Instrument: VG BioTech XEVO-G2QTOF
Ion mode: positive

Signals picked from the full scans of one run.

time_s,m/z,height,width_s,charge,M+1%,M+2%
5,97.971,3.8e1,2,-,-,-
7,141.959,8.9e1,1,-,-,-
7,97.967,4.7e1,2,-,-,-
18,141.955,7.4e1,2,-,-,-
18,97.967,4.0e1,7,-,-,-
23,97.971,3.5e1,2,-,-,-
25,97.966,6.8e1,2,-,-,-
32,141.957,3.9e1,2,-,-,-
32,97.969,8.7e1,4,-,-,-
37,97.967,6.6e1,3,-,-,-
65,115.956,4.8e1,4,-,-,-
67,231.960,4.5e1,3,-,-,-
92,68.995,4.8e1,7,-,-,-
109,86.097,1.2e2,2,-,-,-
137,120.080,1.7e3,3,1,6,-
137,103.054,1.8e2,3,-,-,-
161,163.042,2.0e2,3,-,-,-
167,188.070,2.8e2,2,-,-,-
168,146.059,1.0e2,3,-,-,-
170,118.065,3.8e1,4,-,-,-
185,163.039,8.4e3,4,1,15,-
185,145.028,1.0e3,4,1,12,-
185,135.043,5.8e2,4,-,-,-
185,117.033,3.5e2,4,-,-,-
185,355.103,4.4e2,5,-,-,-
189,164.045,1.5e2,3,-,-,-
189,135.041,2.3e2,3,1,19,-
204,163.038,9.9e2,3,-,-,-
214,163.037,9.4e1,3,-,-,-
224,933.257,3.0e2,2,1,46,-
248,287.052,3.8e2,3,-,-,-
257,493.186,1.1e2,3,-,-,-
259,609.183,1.1e2,1,1,33,50
288,818.251,1.4e2,1,-,-,-
288,820.287,1.0e2,1,-,-,-
288,725.239,1.9e1,2,-,-,-
306,527.190,2.5e2,2,-,-,-
306,509.185,1.5e2,3,-,-,-
306,509.167,1.1e2,3,-,-,-
315,607.153,1.7e2,3,-,-,-
315,509.182,5.4e2,4,1,24,10
319,465.199,8.6e1,3,-,-,-
319,475.189,5.9e1,4,-,-,-
319,494.181,5.6e1,5,-,-,-
320,591.152,6.4e2,5,1,31,-
320,476.184,3.6e1,5,-,-,-
320,494.191,8.0e1,5,-,-,-
321,592.167,1.2e2,4,-,-,-
321,475.177,8.4e1,6,-,-,-
331,625.153,1.8e2,3,-,-,-
331,528.184,2.8e1,3,-,-,-
332,509.176,7.5e1,5,-,-,-
336,527.200,7.8e1,5,-,-,-
336,510.168,5.0e1,6,-,-,-
341,528.196,3.8e1,2,-,-,-
342,511.202,1.5e2,3,-,-,-
342,527.192,1.1e2,2,-,-,-
343,509.181,1.1e2,3,1,45,-
353,483.204,1.2e3,6,1,25,-
397,491.161,8.5e1,1,-,-,-
397,511.176,4.2e1,2,-,-,-
397,509.187,4.5e2,2,1,19,-
397,493.194,1.4e2,3,1,42,-
397,465.146,9.9e1,2,-,-,-
398,528.204,2.3e2,2,-,-,-
398,493.177,1.3e2,3,-,-,-
398,527.190,9.8e2,3,1,25,-
398,492.178,8.5e1,2,-,-,-
398,473.151,4.0e1,2,-,-,-
676,106.903,4.8e1,8,-,-,-
686,124.110,9.9e1,4,-,-,-
735,225.171,4.0e1,7,-,-,-
757,147.931,1.7e2,3,-,-,-
759,149.934,1.7e2,5,-,-,-
761,124.114,4.4e1,5,-,-,-
800,141.962,6.0e1,5,-,-,-
805,97.973,1.4e2,6,-,-,-
806,141.957,8.7e1,4,-,-,-
810,97.968,2.2e2,2,-,-,-
815,141.960,7.9e1,2,-,-,-
822,97.970,9.7e1,4,-,-,-
824,141.957,1.0e2,3,-,-,-
829,97.970,1.2e2,3,-,-,-
833,97.968,1.8e2,3,-,-,-
837,97.968,1.4e2,4,-,-,-
841,97.971,7.7e1,2,-,-,-
842,97.964,4.5e1,2,-,-,-
843,141.958,1.1e2,3,-,-,-
846,141.952,3.5e1,4,-,-,-
853,97.969,1.2e2,3,-,-,-
856,141.959,1.3e2,3,-,-,-
863,97.965,7.3e1,2,-,-,-
870,141.959,6.5e1,2,-,-,-
871,97.967,5.1e1,2,-,-,-
872,97.971,6.6e1,1,-,-,-
877,141.959,8.3e1,4,-,-,-
883,97.969,1.2e2,4,-,-,-
887,97.966,5.7e1,4,-,-,-
889,141.953,4.4e1,3,-,-,-
895,141.959,6.4e1,5,-,-,-
